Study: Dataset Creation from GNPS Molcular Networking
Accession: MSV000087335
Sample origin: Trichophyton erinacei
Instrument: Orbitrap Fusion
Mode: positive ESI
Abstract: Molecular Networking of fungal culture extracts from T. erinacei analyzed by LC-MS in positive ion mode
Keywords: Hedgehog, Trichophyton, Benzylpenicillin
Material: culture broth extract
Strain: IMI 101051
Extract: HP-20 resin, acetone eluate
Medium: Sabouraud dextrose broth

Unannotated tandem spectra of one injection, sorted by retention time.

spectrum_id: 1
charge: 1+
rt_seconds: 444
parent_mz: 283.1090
productMz: [211.149, 223.105, 235.136, 236.133, 237.117, 239.100, 240.052, 247.099, 265.100, 266.080]
RelativeIntensity: [227, 107, 178, 53, 48, 999, 165, 223, 234, 46]

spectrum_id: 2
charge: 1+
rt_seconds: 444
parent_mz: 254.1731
productMz: [162.000, 168.133, 187.009, 195.157, 197.239, 198.196, 199.049, 199.986, 207.062, 209.116, 210.178, 211.122, 212.037, 212.908, 225.119, 226.183, 227.107, 235.029, 236.098, 237.115, 238.068]
RelativeIntensity: [100, 42, 58, 67, 78, 162, 70, 56, 95, 999, 307, 104, 164, 48, 199, 365, 259, 88, 529, 787, 269]

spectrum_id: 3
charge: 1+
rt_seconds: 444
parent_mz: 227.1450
productMz: [86.046, 153.159, 181.121, 182.123, 199.140, 200.068, 209.183, 210.186]
RelativeIntensity: [693, 216, 999, 113, 471, 41, 370, 58]

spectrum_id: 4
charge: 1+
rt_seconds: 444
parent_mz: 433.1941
productMz: [261.132, 270.133, 289.039, 304.034, 308.145, 318.168, 325.894, 336.020, 369.152, 370.154, 374.173, 379.065, 380.087, 387.048, 388.096, 389.343, 390.050, 397.233, 405.140, 406.096, 415.146, 416.115]
RelativeIntensity: [151, 83, 96, 106, 82, 95, 78, 90, 415, 241, 226, 95, 102, 91, 208, 102, 143, 221, 220, 395, 999, 683]

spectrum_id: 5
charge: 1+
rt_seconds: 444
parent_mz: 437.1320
productMz: [278.915, 293.237, 306.128, 307.166, 325.157, 339.241, 341.206, 366.024, 377.224, 390.220, 391.372, 392.186, 393.199, 394.278, 400.194, 401.162, 404.917, 408.164, 409.049, 418.152, 419.161, 420.212]
RelativeIntensity: [93, 152, 185, 155, 131, 105, 115, 98, 101, 169, 245, 184, 140, 122, 122, 93, 124, 436, 320, 577, 999, 109]

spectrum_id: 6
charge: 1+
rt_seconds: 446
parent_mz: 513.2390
productMz: [171.046, 226.075, 242.118, 243.034, 272.095, 279.146, 297.085, 298.130, 325.163, 343.105, 354.133, 382.130, 400.179, 401.154, 410.168, 414.170, 415.112, 424.142, 467.180, 468.163, 495.221, 496.264]
RelativeIntensity: [172, 41, 266, 54, 58, 54, 360, 64, 198, 155, 119, 54, 387, 93, 41, 999, 251, 96, 868, 255, 276, 95]

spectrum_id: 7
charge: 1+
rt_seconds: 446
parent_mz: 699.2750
productMz: [510.263, 527.214, 545.147, 555.304, 584.316, 585.236, 624.296, 632.260, 633.319, 636.125, 654.202, 655.270, 662.303, 663.248, 664.231, 671.421, 675.941, 680.262, 681.242, 682.235, 690.053, 691.097]
RelativeIntensity: [168, 298, 143, 162, 228, 220, 132, 153, 160, 185, 172, 143, 292, 450, 323, 275, 157, 982, 999, 618, 218, 151]

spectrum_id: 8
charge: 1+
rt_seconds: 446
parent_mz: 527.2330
productMz: [226.164, 359.073, 396.230, 399.156, 399.945, 408.154, 414.091, 425.200, 430.098, 431.212, 455.209, 470.102, 482.233, 499.230, 500.169, 508.468, 509.182, 510.161, 511.227]
RelativeIntensity: [40, 75, 87, 88, 41, 157, 43, 47, 52, 61, 45, 97, 101, 999, 356, 90, 955, 319, 71]

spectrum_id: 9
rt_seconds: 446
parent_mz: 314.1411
productMz: [134.093, 146.124, 169.059, 181.127, 240.191, 265.230, 267.122, 268.107, 269.193, 270.159, 285.140, 286.131, 287.086, 295.137, 296.179]
RelativeIntensity: [247, 638, 373, 999, 43, 50, 74, 170, 55, 51, 89, 534, 61, 133, 298]

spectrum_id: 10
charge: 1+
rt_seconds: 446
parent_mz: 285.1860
productMz: [130.058, 158.050, 168.094, 180.184, 195.046, 197.018, 197.995, 199.026, 222.153, 224.104, 226.090, 239.118, 240.047, 241.145, 242.127, 254.991, 256.066, 257.078, 258.072, 267.080, 268.087, 268.958]
RelativeIntensity: [585, 136, 158, 246, 149, 521, 163, 191, 322, 152, 227, 143, 125, 674, 220, 296, 122, 293, 210, 610, 999, 184]

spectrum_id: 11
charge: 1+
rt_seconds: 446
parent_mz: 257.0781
productMz: [168.021, 170.005, 184.163, 185.180, 196.134, 213.169, 214.211, 215.129, 228.217, 229.091, 229.992, 238.294, 239.103, 239.939]
RelativeIntensity: [535, 68, 68, 383, 532, 700, 135, 82, 385, 999, 114, 182, 635, 207]

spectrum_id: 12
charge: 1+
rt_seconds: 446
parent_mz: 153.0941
productMz: [67.975, 70.024, 86.073, 124.153]
RelativeIntensity: [60, 999, 583, 624]

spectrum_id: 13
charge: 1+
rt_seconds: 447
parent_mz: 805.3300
productMz: [553.254, 636.247, 690.244, 730.171, 733.237, 738.291, 750.238, 751.278, 760.268, 761.361, 762.235, 768.276, 769.295, 770.319, 772.317, 773.223, 776.245, 777.224, 786.312, 787.248, 788.264, 795.715]
RelativeIntensity: [172, 121, 118, 87, 93, 103, 120, 92, 319, 107, 147, 218, 359, 222, 120, 150, 107, 177, 924, 999, 772, 142]

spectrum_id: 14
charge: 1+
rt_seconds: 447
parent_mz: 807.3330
productMz: [584.256, 662.150, 692.221, 693.319, 710.417, 726.089, 742.181, 752.515, 762.201, 763.295, 764.233, 770.310, 771.166, 772.283, 778.340, 780.106, 780.833, 788.244, 789.264, 790.331, 797.564, 798.566]
RelativeIntensity: [135, 92, 200, 215, 138, 88, 108, 98, 163, 147, 107, 227, 210, 99, 90, 239, 101, 999, 739, 333, 250, 118]

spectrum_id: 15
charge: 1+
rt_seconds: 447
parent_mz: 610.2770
productMz: [189.017, 210.767, 269.078, 286.160, 287.257, 343.137, 344.016, 397.001, 422.217, 422.997, 442.119, 479.149, 525.332, 535.336, 536.031, 553.165, 567.189, 582.203, 583.317, 591.113, 592.192, 593.247]
RelativeIntensity: [129, 48, 74, 999, 212, 468, 97, 77, 179, 64, 59, 47, 54, 92, 47, 60, 68, 76, 76, 50, 252, 110]

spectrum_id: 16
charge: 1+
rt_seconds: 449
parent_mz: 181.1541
productMz: [67.988, 69.985, 136.069, 153.130]
RelativeIntensity: [62, 156, 77, 999]

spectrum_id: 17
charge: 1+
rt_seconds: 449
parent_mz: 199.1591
productMz: [86.059, 136.097, 143.080, 153.115, 154.076, 171.141, 181.172]
RelativeIntensity: [999, 477, 135, 299, 167, 177, 141]

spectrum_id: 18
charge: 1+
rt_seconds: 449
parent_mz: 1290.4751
productMz: [697.297, 768.291, 876.417, 1047.430, 1063.299, 1093.319, 1144.423, 1162.445, 1193.490, 1228.376, 1246.467, 1247.374, 1254.483, 1255.453, 1262.507, 1272.513, 1273.504, 1274.596]
RelativeIntensity: [40, 43, 71, 46, 55, 55, 42, 80, 45, 64, 92, 40, 74, 82, 149, 999, 439, 41]

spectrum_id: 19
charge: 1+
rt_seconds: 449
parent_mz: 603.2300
productMz: [189.168, 268.145, 290.121, 318.162, 319.075, 387.192, 388.202, 415.170, 416.227, 506.249, 507.124]
RelativeIntensity: [49, 46, 46, 163, 50, 486, 185, 999, 195, 256, 82]

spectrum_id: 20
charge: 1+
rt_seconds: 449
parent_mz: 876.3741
productMz: [805.301, 840.316, 848.368, 858.347, 859.425]
RelativeIntensity: [139, 95, 56, 999, 368]

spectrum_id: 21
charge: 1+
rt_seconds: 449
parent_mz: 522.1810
productMz: [171.092, 231.154, 259.105, 277.219, 300.143, 301.084, 334.050, 352.165, 419.169, 420.211, 447.165, 448.135, 504.180]
RelativeIntensity: [83, 44, 72, 73, 480, 69, 139, 50, 254, 50, 999, 177, 154]

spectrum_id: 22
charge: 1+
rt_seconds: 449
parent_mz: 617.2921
productMz: [300.143, 420.254, 447.127, 448.182, 452.121, 504.128, 571.278, 572.200, 588.296, 589.311, 590.232, 598.228, 599.273, 600.213]
RelativeIntensity: [163, 308, 185, 87, 111, 224, 77, 95, 148, 999, 270, 75, 549, 179]

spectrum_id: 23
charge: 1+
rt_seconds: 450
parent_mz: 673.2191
productMz: [500.150, 529.167, 546.435, 558.187, 575.255, 576.120, 602.244, 607.232, 613.087, 618.298, 625.200, 636.251, 637.252, 638.211, 643.212, 646.121, 648.467, 654.282, 655.230, 656.172, 657.016, 662.477]
RelativeIntensity: [189, 145, 111, 165, 134, 159, 135, 201, 203, 131, 207, 339, 501, 154, 149, 111, 129, 634, 999, 290, 131, 105]

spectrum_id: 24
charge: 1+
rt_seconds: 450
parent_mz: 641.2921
productMz: [268.180, 325.346, 339.168, 367.190, 396.280, 424.199, 467.204, 471.230, 472.181, 477.277, 495.241, 496.155, 528.290, 538.203, 548.244, 566.283, 567.297, 569.243, 612.271, 613.206, 622.251, 623.307]
RelativeIntensity: [60, 58, 278, 330, 100, 246, 114, 999, 203, 76, 716, 172, 61, 71, 95, 652, 175, 45, 100, 56, 76, 70]

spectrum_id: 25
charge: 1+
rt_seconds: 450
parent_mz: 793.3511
productMz: [286.103, 550.142, 578.195, 608.407, 623.419, 630.310, 648.109, 690.267, 726.284, 727.294, 728.294, 735.975, 749.239, 756.342, 757.230, 758.192, 766.317, 774.340, 775.261, 776.127, 783.313, 784.324]
RelativeIntensity: [107, 107, 120, 139, 156, 182, 110, 140, 208, 128, 154, 145, 134, 270, 416, 178, 123, 999, 989, 558, 140, 191]

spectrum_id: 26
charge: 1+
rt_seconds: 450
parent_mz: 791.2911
productMz: [576.122, 603.296, 646.252, 661.215, 673.062, 674.446, 702.292, 721.094, 725.240, 726.324, 728.286, 736.861, 738.354, 755.255, 756.299, 763.293, 765.342, 773.285, 774.253, 775.275, 776.592, 782.752]
RelativeIntensity: [95, 101, 119, 155, 107, 128, 91, 90, 95, 101, 285, 107, 137, 295, 480, 139, 99, 999, 960, 101, 118, 105]

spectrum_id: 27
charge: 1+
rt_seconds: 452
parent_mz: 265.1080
productMz: [167.103, 168.009, 169.089, 185.154, 193.119, 195.028, 206.097, 208.068, 211.036, 213.059, 220.129, 221.103, 222.054, 223.073, 224.034, 235.116, 236.103, 237.108, 238.159, 246.060, 247.086, 248.118]
RelativeIntensity: [262, 62, 106, 57, 79, 397, 113, 87, 278, 74, 81, 89, 598, 929, 96, 999, 735, 618, 161, 122, 594, 87]

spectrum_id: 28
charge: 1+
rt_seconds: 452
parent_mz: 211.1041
productMz: [167.116, 169.026, 170.059, 183.051, 193.098, 194.070, 205.077, 206.171, 207.068]
RelativeIntensity: [132, 641, 80, 44, 999, 95, 255, 162, 74]

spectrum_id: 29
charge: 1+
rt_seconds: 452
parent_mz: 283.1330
productMz: [211.135, 212.150, 223.079, 235.099, 236.100, 239.096, 240.081, 247.078, 265.129, 266.113]
RelativeIntensity: [213, 44, 88, 169, 50, 999, 174, 203, 215, 45]

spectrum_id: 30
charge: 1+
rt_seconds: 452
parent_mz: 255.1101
productMz: [138.161, 139.968, 142.150, 153.975, 155.066, 181.055, 182.045, 184.875, 187.152, 199.031, 206.037, 207.121, 209.120, 210.073, 210.953, 211.985, 225.032, 226.151, 227.085, 228.248, 236.996, 238.223]
RelativeIntensity: [189, 302, 143, 417, 155, 213, 163, 267, 258, 254, 141, 168, 473, 267, 218, 262, 210, 280, 537, 187, 999, 401]

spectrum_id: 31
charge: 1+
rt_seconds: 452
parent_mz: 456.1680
productMz: [359.120, 428.176, 429.240, 438.148, 439.127]
RelativeIntensity: [94, 999, 272, 236, 57]

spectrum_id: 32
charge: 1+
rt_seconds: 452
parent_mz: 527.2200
productMz: [269.141, 270.120, 371.096, 397.109, 430.147, 437.246, 449.239, 455.155, 456.129, 479.157, 480.378, 482.166, 484.143, 491.139, 492.131, 498.166, 499.189, 500.145, 508.224, 509.198, 510.191, 511.090]
RelativeIntensity: [118, 125, 104, 100, 105, 95, 114, 104, 214, 137, 111, 151, 103, 102, 94, 125, 687, 210, 515, 999, 580, 105]

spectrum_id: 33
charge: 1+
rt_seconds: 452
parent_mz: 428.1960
productMz: [213.089, 229.153, 230.109, 257.087, 258.020, 267.108, 269.109, 269.919, 371.162, 401.141, 410.218, 411.204]
RelativeIntensity: [56, 999, 157, 271, 42, 81, 411, 83, 85, 68, 184, 107]

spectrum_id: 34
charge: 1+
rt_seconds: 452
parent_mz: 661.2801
productMz: [381.059, 494.259, 543.773, 546.140, 595.143, 596.361, 597.330, 598.311, 600.148, 614.287, 615.266, 616.321, 624.342, 625.263, 626.145, 630.057, 631.316, 634.114, 642.269, 643.260, 644.180, 652.150]
RelativeIntensity: [119, 116, 102, 159, 204, 170, 108, 139, 104, 92, 132, 91, 179, 228, 378, 93, 99, 118, 242, 999, 608, 127]

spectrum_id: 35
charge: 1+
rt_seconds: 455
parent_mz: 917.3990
productMz: [383.169, 383.970, 535.210, 553.199, 592.251, 632.259, 650.260, 651.413, 707.301, 774.344, 784.282, 802.270, 899.351, 900.418]
RelativeIntensity: [600, 45, 186, 64, 46, 89, 894, 54, 999, 65, 43, 449, 398, 50]

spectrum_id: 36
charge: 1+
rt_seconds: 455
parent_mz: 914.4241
productMz: [399.099, 405.160, 630.240, 672.317, 713.172, 752.998, 768.021, 810.074, 818.444, 840.249, 854.136, 855.796, 860.271, 861.044, 866.391, 878.316, 879.239, 881.724, 896.330, 897.282, 898.263, 905.242]
RelativeIntensity: [197, 137, 634, 136, 149, 143, 172, 120, 250, 177, 121, 128, 216, 284, 200, 357, 513, 176, 999, 909, 226, 199]

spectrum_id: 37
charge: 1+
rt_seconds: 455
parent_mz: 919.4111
productMz: [383.179, 384.210, 535.250, 536.228, 633.266, 650.274, 651.261, 707.257, 708.315, 709.214, 775.308, 785.262, 802.508, 803.302, 900.332]
RelativeIntensity: [479, 358, 64, 114, 129, 380, 862, 295, 999, 53, 81, 52, 120, 585, 538]

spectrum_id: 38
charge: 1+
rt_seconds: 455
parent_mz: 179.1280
productMz: [80.004, 135.077, 136.081, 137.177, 138.081, 148.055, 149.064, 150.137, 151.088, 152.080, 153.133, 160.026, 161.091, 161.939]
RelativeIntensity: [196, 999, 297, 113, 55, 50, 215, 185, 239, 180, 70, 44, 649, 130]

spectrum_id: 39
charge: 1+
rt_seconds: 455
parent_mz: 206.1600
productMz: [167.010, 178.135, 203.116, 203.989]
RelativeIntensity: [648, 393, 999, 403]

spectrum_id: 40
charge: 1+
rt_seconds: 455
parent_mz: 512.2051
productMz: [445.186, 446.255, 458.273, 475.177, 476.227, 477.222, 483.276, 493.140, 494.213, 495.120]
RelativeIntensity: [62, 167, 282, 64, 999, 67, 86, 252, 559, 109]

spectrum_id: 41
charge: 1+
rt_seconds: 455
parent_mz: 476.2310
productMz: [412.279, 428.296, 429.181, 440.247, 448.136, 458.260, 459.210]
RelativeIntensity: [72, 100, 49, 41, 52, 999, 331]

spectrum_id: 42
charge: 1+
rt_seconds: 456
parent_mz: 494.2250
productMz: [428.117, 445.152, 446.194, 448.160, 458.191, 475.118, 476.236, 477.150]
RelativeIntensity: [119, 57, 106, 63, 159, 221, 999, 87]

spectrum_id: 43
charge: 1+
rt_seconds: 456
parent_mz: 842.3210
productMz: [518.145, 529.205, 530.248, 557.197, 558.125, 575.207, 576.226, 632.227, 633.182, 654.235, 672.277, 673.272, 685.188, 739.365, 767.313, 785.311, 786.294, 798.300, 824.265, 825.288]
RelativeIntensity: [114, 548, 171, 252, 72, 999, 203, 404, 123, 56, 233, 81, 42, 52, 99, 687, 392, 85, 318, 125]

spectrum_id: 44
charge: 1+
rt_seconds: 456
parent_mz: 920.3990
productMz: [383.195, 384.199, 385.148, 635.145, 651.240, 652.236, 653.307, 654.302, 709.437, 710.300, 804.477, 805.293, 824.260, 853.209, 883.392, 884.300, 885.276, 887.066, 891.404, 901.398, 902.390, 903.280]
RelativeIntensity: [142, 179, 220, 169, 151, 393, 342, 137, 470, 312, 214, 155, 658, 166, 344, 323, 225, 131, 123, 498, 999, 327]

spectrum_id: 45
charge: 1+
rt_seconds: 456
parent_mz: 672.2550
productMz: [365.241, 405.132, 462.104, 463.015, 529.186, 557.210, 575.254, 576.203, 636.280, 637.228, 654.192, 655.253]
RelativeIntensity: [43, 87, 338, 48, 61, 113, 999, 304, 64, 49, 259, 68]

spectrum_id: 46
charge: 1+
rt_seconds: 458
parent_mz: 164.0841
productMz: [108.081, 122.014, 136.029, 137.020]
RelativeIntensity: [42, 102, 999, 90]

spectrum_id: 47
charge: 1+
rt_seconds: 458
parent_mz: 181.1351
productMz: [67.991, 70.008, 86.107, 113.034, 136.146, 153.096, 154.069]
RelativeIntensity: [55, 126, 540, 55, 57, 999, 53]

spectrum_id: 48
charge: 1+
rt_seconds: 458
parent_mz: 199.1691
productMz: [86.040, 128.070, 136.164, 143.066, 153.131, 154.076, 171.106, 172.184, 181.179]
RelativeIntensity: [999, 41, 419, 145, 277, 189, 186, 41, 131]

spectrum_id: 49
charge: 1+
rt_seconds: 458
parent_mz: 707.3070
productMz: [250.125, 286.060, 325.216, 383.146, 384.108, 404.134, 422.195, 423.237, 438.196, 440.184, 535.200, 553.238, 554.225, 592.260, 593.229, 650.310, 651.277, 689.265]
RelativeIntensity: [42, 91, 48, 999, 180, 51, 227, 43, 43, 82, 101, 581, 174, 631, 127, 156, 45, 92]

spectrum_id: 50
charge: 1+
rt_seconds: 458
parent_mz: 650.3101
productMz: [250.134, 268.078, 286.111, 287.001, 325.125, 325.981, 365.160, 381.151, 383.211, 384.126, 422.214, 438.172, 440.215, 441.158, 478.230, 535.183, 536.229, 547.176, 553.239, 554.164, 563.230, 564.169]
RelativeIntensity: [85, 116, 426, 78, 421, 72, 162, 49, 910, 148, 133, 170, 637, 139, 55, 355, 128, 98, 999, 293, 415, 52]

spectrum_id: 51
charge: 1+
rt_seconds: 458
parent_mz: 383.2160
productMz: [116.047, 171.091, 173.093, 211.154, 268.071, 286.124, 287.031, 296.105]
RelativeIntensity: [47, 66, 120, 43, 67, 999, 108, 47]

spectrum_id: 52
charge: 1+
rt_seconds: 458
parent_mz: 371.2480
productMz: [133.099, 177.110, 221.119, 239.128, 265.100, 283.217, 309.179, 327.176, 352.121, 353.135]
RelativeIntensity: [999, 998, 260, 64, 230, 379, 90, 383, 49, 254]

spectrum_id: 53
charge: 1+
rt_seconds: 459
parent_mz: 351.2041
productMz: [176.163, 194.162, 195.118, 211.992, 223.067, 249.124, 277.168, 287.088, 295.113, 305.140, 306.124, 323.118, 333.133, 334.077]
RelativeIntensity: [53, 655, 135, 41, 75, 58, 69, 41, 48, 542, 179, 121, 999, 193]

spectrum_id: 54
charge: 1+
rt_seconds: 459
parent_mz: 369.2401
productMz: [194.086, 254.071, 254.990, 256.089, 279.142, 280.074, 293.163, 305.233, 321.127, 322.085, 323.146, 324.150, 325.138, 326.109, 333.141, 339.129, 340.179, 341.139, 342.121, 350.160, 351.170, 352.110]
RelativeIntensity: [119, 125, 160, 155, 177, 103, 276, 132, 581, 306, 320, 227, 201, 151, 123, 134, 164, 410, 163, 111, 999, 289]

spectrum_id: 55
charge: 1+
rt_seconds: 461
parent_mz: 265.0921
productMz: [167.019, 168.112, 169.140, 193.116, 195.034, 204.196, 205.087, 206.067, 207.055, 211.167, 219.076, 220.007, 221.114, 222.100, 223.009, 235.114, 236.022, 237.101, 238.130, 246.065, 247.101, 248.191]
RelativeIntensity: [318, 85, 217, 114, 316, 236, 181, 207, 96, 456, 213, 190, 149, 573, 999, 745, 632, 650, 236, 144, 709, 128]

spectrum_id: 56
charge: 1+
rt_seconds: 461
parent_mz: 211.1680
productMz: [167.034, 168.167, 169.115, 170.122, 182.847, 193.060, 194.067, 204.158, 205.064, 206.158, 207.132]
RelativeIntensity: [142, 68, 873, 97, 71, 999, 265, 47, 224, 454, 117]

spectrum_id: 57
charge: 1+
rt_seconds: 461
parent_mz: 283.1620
productMz: [211.139, 212.116, 223.125, 235.128, 236.096, 237.154, 239.083, 240.119, 247.127, 248.084, 256.073, 265.063, 266.014]
RelativeIntensity: [215, 42, 105, 188, 56, 76, 999, 166, 204, 41, 72, 229, 50]

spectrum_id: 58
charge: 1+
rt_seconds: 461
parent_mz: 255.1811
productMz: [151.040, 156.868, 167.036, 168.996, 170.088, 172.063, 181.107, 187.074, 193.094, 195.140, 199.102, 200.090, 209.077, 212.190, 213.117, 219.106, 225.142, 226.136, 227.228, 228.095, 237.107, 238.060]
RelativeIntensity: [186, 108, 46, 247, 47, 71, 143, 310, 55, 100, 287, 47, 47, 97, 57, 141, 694, 161, 60, 96, 999, 203]

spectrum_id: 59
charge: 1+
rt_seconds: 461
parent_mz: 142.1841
productMz: [73.989, 115.023, 124.161]
RelativeIntensity: [999, 42, 147]

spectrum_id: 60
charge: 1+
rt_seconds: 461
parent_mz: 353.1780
productMz: [177.090, 208.115, 237.101, 238.112, 239.242, 256.092, 265.098, 267.187, 295.017, 297.014, 306.091, 307.094, 309.062, 310.088, 316.972, 322.266, 323.237, 324.200, 325.176, 326.163, 334.091, 335.118]
RelativeIntensity: [120, 153, 145, 170, 97, 68, 103, 70, 67, 69, 116, 215, 119, 144, 86, 106, 195, 342, 999, 224, 171, 455]

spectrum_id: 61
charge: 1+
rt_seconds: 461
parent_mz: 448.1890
productMz: [191.094, 219.105, 276.143, 294.167, 301.117, 303.077, 345.108, 359.095, 373.058, 377.022, 391.212, 402.173, 403.179, 420.147, 421.090, 430.162, 431.188]
RelativeIntensity: [150, 294, 62, 123, 108, 40, 113, 125, 62, 51, 50, 392, 185, 725, 204, 999, 239]

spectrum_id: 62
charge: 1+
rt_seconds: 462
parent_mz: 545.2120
productMz: [373.113, 412.118, 430.124, 431.053, 432.081, 455.191, 461.123, 478.253, 480.217, 492.046, 498.035, 499.033, 500.096, 509.158, 510.155, 516.160, 518.168, 520.696, 526.262, 527.173, 528.179, 535.490]
RelativeIntensity: [314, 121, 999, 300, 135, 111, 175, 102, 231, 153, 122, 166, 136, 140, 304, 155, 101, 158, 736, 936, 941, 174]

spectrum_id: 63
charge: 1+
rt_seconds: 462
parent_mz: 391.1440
productMz: [120.070, 145.060, 173.106, 177.164, 191.214, 192.178, 205.128, 219.124, 276.069, 302.103, 319.210, 320.079, 321.050, 345.057, 346.055, 363.117, 364.120, 373.072, 374.061]
RelativeIntensity: [85, 358, 158, 60, 137, 115, 49, 549, 46, 49, 51, 338, 67, 159, 152, 999, 116, 172, 50]
